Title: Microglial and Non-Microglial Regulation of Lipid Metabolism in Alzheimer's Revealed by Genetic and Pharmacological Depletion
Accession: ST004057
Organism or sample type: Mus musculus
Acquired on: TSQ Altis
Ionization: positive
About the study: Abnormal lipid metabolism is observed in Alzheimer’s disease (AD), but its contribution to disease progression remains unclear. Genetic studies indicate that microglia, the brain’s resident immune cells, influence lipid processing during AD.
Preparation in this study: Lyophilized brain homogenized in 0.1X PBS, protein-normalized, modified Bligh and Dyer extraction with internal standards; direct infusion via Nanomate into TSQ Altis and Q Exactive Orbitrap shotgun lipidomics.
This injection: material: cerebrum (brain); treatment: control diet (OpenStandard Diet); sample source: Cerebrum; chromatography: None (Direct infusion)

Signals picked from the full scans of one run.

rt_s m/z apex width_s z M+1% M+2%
18 218.1 9.5e4 3 - - -
18 370.3 7.6e4 3 - - -
18 219.1 7.2e4 5 - - -
18 571.4 6.5e4 4 - - -
18 417.1 4.1e4 7 - - -
18 539.2 2.9e4 6 - - -
18 568.3 2.3e4 3 - - -
20 521.3 1.2e5 3 - - -
20 300.2 1.1e5 3 - - -
20 520.2 9.1e4 6 - - -
20 490.5 2.3e4 8 - - -
20 417.7 1.7e4 13 - - -
21 451.3 1.2e5 3 - - -
21 455.3 1.1e5 3 - - -
21 453.3 1.0e5 3 - - -
21 452.4 8.8e4 5 - - -
21 454.4 5.1e4 6 - - -
21 570.6 4.1e4 5 - - -
21 588.1 3.0e4 4 - - -
21 592.2 2.3e4 8 - - -
22 204.1 4.0e4 18 - - -
22 430.4 1.6e5 3 - - -
22 432.3 1.2e5 3 - - -
22 429.3 1.1e5 3 - - -
22 472.4 6.6e4 3 - - -
22 434.2 5.1e4 5 - - -
22 418.3 2.5e4 3 - - -
22 435.7 2.1e4 5 - - -
23 473.3 9.9e4 3 - - -
23 522.2 3.4e4 11 - - -
23 506.5 2.1e4 5 - - -
24 375.2 1.2e5 3 - - -
24 582.9 3.7e4 6 - - -
24 582.1 2.2e4 5 - - -
24 537.7 2.1e4 6 - - -
24 557.6 2.0e4 14 - - -
24 390.5 1.3e4 6 - - -
25 576.3 7.6e4 8 - - -
26 256.1 3.9e4 6 - - -
26 562.5 3.3e4 7 - - -
26 560.6 2.4e4 10 - - -
29 228.0 1.0e5 3 - - -
